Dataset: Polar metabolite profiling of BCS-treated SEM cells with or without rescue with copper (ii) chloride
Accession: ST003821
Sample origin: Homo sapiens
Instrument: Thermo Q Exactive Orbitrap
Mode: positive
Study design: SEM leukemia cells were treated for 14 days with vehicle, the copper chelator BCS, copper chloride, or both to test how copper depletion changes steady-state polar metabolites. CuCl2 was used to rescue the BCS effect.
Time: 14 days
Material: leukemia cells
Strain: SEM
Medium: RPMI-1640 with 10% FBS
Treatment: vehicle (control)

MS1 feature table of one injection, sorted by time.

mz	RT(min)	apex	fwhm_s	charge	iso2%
209.154	10.04	8.8e4	154	-	-
74.024	10.04	8.6e4	9	-	-
245.085	10.04	8.2e4	15	-	-
213.123	10.04	7.9e4	118	-	-
265.111	10.06	6.4e5	33	-	-
321.053	10.06	4.4e5	12	-	-
195.003	10.06	4.1e5	15	-	-
449.336	10.06	1.4e5	215	-	-
198.185	10.06	7.7e4	90	-	-
213.087	10.06	7.0e4	12	-	-
176.962	10.06	6.9e4	9	-	-
378.067	10.09	1.7e5	19	-	-
166.063	10.09	1.6e5	13	-	-
489.114	10.09	1.6e5	7	-	-
310.110	10.09	1.5e5	48	-	-
273.119	10.09	1.5e5	13	-	-
215.066	10.09	1.3e5	24	-	-
280.101	10.09	1.3e5	31	-	-
309.226	10.09	1.2e5	286	-	-
549.034	10.09	1.1e5	16	-	-
190.071	10.09	1.0e5	58	-	-
247.044	10.09	8.4e4	9	-	-
183.029	10.09	8.1e4	12	-	-
195.088	10.09	6.9e4	37	-	-
167.081	10.09	6.5e4	19	-	-
216.985	10.09	6.4e4	10	-	-
205.082	10.11	3.5e5	13	-	-
260.076	10.11	3.3e5	15	-	-
192.050	10.11	3.1e5	21	-	-
278.086	10.11	1.7e5	21	-	-
229.199	10.11	1.5e5	45	-	-
270.044	10.11	1.4e5	12	-	-
285.119	10.11	1.1e5	9	-	-
281.139	10.11	1.0e5	148	-	-
233.026	10.11	9.6e4	24	-	-
399.109	10.11	9.4e4	7	-	-
222.097	10.11	9.0e4	51	-	-
128.107	10.11	8.0e4	253	-	-
332.044	10.11	7.6e4	9	-	-
282.115	10.11	6.7e4	13	-	-
120.065	10.14	7.3e5	19	-	-
320.108	10.14	5.9e5	10	1	-
663.451	10.14	1.5e5	141	1	-
611.096	10.14	1.4e5	13	-	-
347.096	10.14	1.3e5	13	-	-
167.068	10.14	1.3e5	13	-	-
233.175	10.14	1.2e5	513	-	-
174.998	10.14	9.9e4	22	-	-
284.032	10.14	9.8e4	30	-	-
154.086	10.14	8.4e4	300	-	-
277.150	10.14	7.8e4	10	-	-
252.997	10.14	7.6e4	54	-	-
254.108	10.14	6.9e4	172	-	-
112.039	10.14	6.6e4	15	-	-
145.985	10.14	6.3e4	9	-	-
103.131	10.14	6.2e4	31	-	-
245.113	10.16	8.1e5	13	1	-
210.061	10.16	2.6e5	18	-	-
212.043	10.16	1.9e5	9	-	-
178.071	10.16	1.2e5	25	-	-
325.042	10.16	1.1e5	9	-	-
72.044	10.16	8.3e4	13	-	-
279.093	10.16	8.1e4	501	-	-
332.155	10.16	7.3e4	6	-	-
235.056	10.16	6.6e4	10	-	-
138.055	10.18	8.3e5	6	1	-
450.017	10.18	4.6e5	18	-	-
264.071	10.18	1.3e5	22	-	-
132.102	10.18	1.0e5	236	-	-
142.050	10.18	9.9e4	50	-	-
315.058	10.18	9.5e4	7	-	-
212.055	10.18	7.8e4	41	-	-
296.063	10.18	7.8e4	7	-	-
295.112	10.18	7.2e4	13	-	-
156.987	10.18	6.5e4	19	-	-
262.065	10.18	6.4e4	10	-	-
471.999	10.18	6.2e4	7	-	-
191.066	10.21	3.8e5	21	-	-
260.053	10.21	1.5e5	9	-	-
342.102	10.21	1.2e5	18	-	-
506.013	10.21	1.2e5	16	-	-
813.131	10.21	1.0e5	7	-	-
418.004	10.21	9.0e4	18	-	-
137.071	10.21	8.4e4	48	-	-
123.117	10.21	8.2e4	507	-	-
127.112	10.21	8.1e4	19	-	-
242.066	10.21	7.6e4	21	-	-
773.144	10.21	7.6e4	6	-	-
302.107	10.21	7.4e4	13	-	-
156.102	10.21	7.3e4	496	-	-
200.165	10.21	7.0e4	294	-	-
625.111	10.23	5.1e5	12	1	-
405.008	10.23	4.4e5	10	-	-
245.077	10.23	4.0e5	24	-	-
422.035	10.23	2.7e5	12	-	-
791.149	10.23	2.3e5	10	-	-
185.056	10.23	2.3e5	12	-	-
168.065	10.23	2.1e5	10	-	-
200.056	10.23	1.5e5	52	-	-
255.009	10.23	1.5e5	19	-	-
255.065	10.23	1.2e5	10	-	-
307.063	10.23	1.1e5	25	-	-
400.242	10.23	8.1e4	104	-	-
462.146	10.23	7.8e4	29	-	-
231.061	10.23	7.5e4	30	-	-
173.081	10.23	6.9e4	24	-	-
351.091	10.23	6.3e4	21	-	-
198.112	10.23	6.2e4	23	-	-
136.062	10.26	5.9e5	59	-	-
144.066	10.26	4.3e5	13	-	-
322.016	10.26	2.1e5	13	-	-
646.041	10.26	1.5e5	12	-	-
426.989	10.26	1.3e5	12	-	-
126.055	10.26	1.3e5	16	-	-
208.081	10.26	9.5e4	52	-	-
273.072	10.26	8.5e4	16	-	-
615.149	10.28	3.5e5	10	1	-
652.050	10.28	3.3e5	13	-	-
324.058	10.28	2.2e5	10	-	-
472.128	10.28	8.3e4	38	-	-
276.118	10.31	3.6e5	13	-	-
215.055	10.31	1.1e5	17	-	-
289.066	10.31	6.2e4	11	-	-
230.113	10.33	8.1e4	23	-	-
912.160	10.33	7.5e4	6	-	-
386.118	10.33	7.3e4	9	-	-
338.119	10.33	7.0e4	37	-	-
279.180	10.33	6.4e4	14	-	-
231.097	10.36	7.5e5	14	1	-
232.081	10.36	2.3e5	36	-	-
329.060	10.36	1.8e5	33	-	-
235.092	10.36	1.6e5	26	-	-
233.065	10.36	1.4e5	15	-	-
365.067	10.36	1.2e5	38	-	-
360.112	10.36	1.1e5	21	-	-
251.041	10.36	1.1e5	14	-	-
965.093	10.36	9.5e4	8	-	-
248.042	10.36	7.6e4	11	-	-
173.044	10.36	6.8e4	15	-	-
277.139	10.38	2.5e5	9	-	-
291.949	10.38	1.5e5	14	-	-
187.071	10.38	1.5e5	15	-	-
206.066	10.38	1.4e5	50	-	-
351.042	10.38	1.3e5	11	-	-
271.027	10.38	1.2e5	14	-	-
271.104	10.38	1.1e5	40	-	-
257.077	10.41	1.9e5	15	-	-
190.993	10.41	1.4e5	12	-	-
336.023	10.41	1.2e5	23	-	-
364.091	10.41	1.1e5	11	-	-
453.033	10.41	1.0e5	11	-	-
284.097	10.41	8.7e4	29	-	-
193.159	10.41	7.1e4	288	-	-
757.081	10.44	3.2e5	11	1	-
231.011	10.44	3.0e5	12	-	-
289.053	10.44	1.5e5	12	-	-
248.076	10.44	1.4e5	27	-	-
254.087	10.44	9.6e4	30	-	-
123.092	10.44	6.4e4	38	-	-
349.053	10.46	1.1e5	14	-	-
209.003	10.46	1.0e5	12	-	-
332.976	10.46	9.0e4	9	-	-
204.134	10.46	6.8e4	21	-	-
337.087	10.49	3.9e5	12	-	-
262.103	10.49	2.7e5	29	-	-
247.088	10.49	8.9e4	160	-	-
359.069	10.49	6.2e4	12	-	-
89.115	10.51	8.7e4	98	-	-
137.046	10.51	7.5e4	9	-	-
244.045	10.51	6.9e4	14	-	-
232.140	10.54	2.6e5	15	-	-
269.077	10.54	1.9e5	12	-	-
268.103	10.54	9.6e4	17	-	-
243.059	10.54	9.5e4	8	-	-
146.165	10.56	4.7e5	30	-	-
391.959	10.56	8.6e4	18	-	-
294.129	10.56	8.2e4	20	-	-
221.077	10.59	4.5e5	15	-	-
190.050	10.59	1.2e5	505	-	-
216.098	10.61	9.9e4	14	-	-
415.083	10.61	9.5e4	20	-	-
418.147	10.61	9.5e4	9	-	-
527.158	10.61	8.1e4	12	-	-
129.139	10.61	6.8e4	26	-	-
146.118	10.61	6.7e4	35	-	-
357.054	10.64	3.7e5	9	-	-
248.124	10.64	3.4e5	26	-	-
307.026	10.64	2.4e5	15	-	-
241.032	10.64	2.3e5	12	-	-
206.077	10.64	2.2e5	21	-	-
250.050	10.64	1.9e5	21	-	-
259.042	10.64	1.6e5	14	-	-
385.002	10.64	1.6e5	12	-	-
244.067	10.64	1.4e5	14	-	-
228.050	10.64	1.3e5	14	-	-
393.101	10.64	1.2e5	14	-	-
219.097	10.64	1.0e5	20	-	-
147.080	10.64	9.5e4	196	-	-
399.047	10.64	9.3e4	11	-	-
261.121	10.64	9.0e4	27	-	-
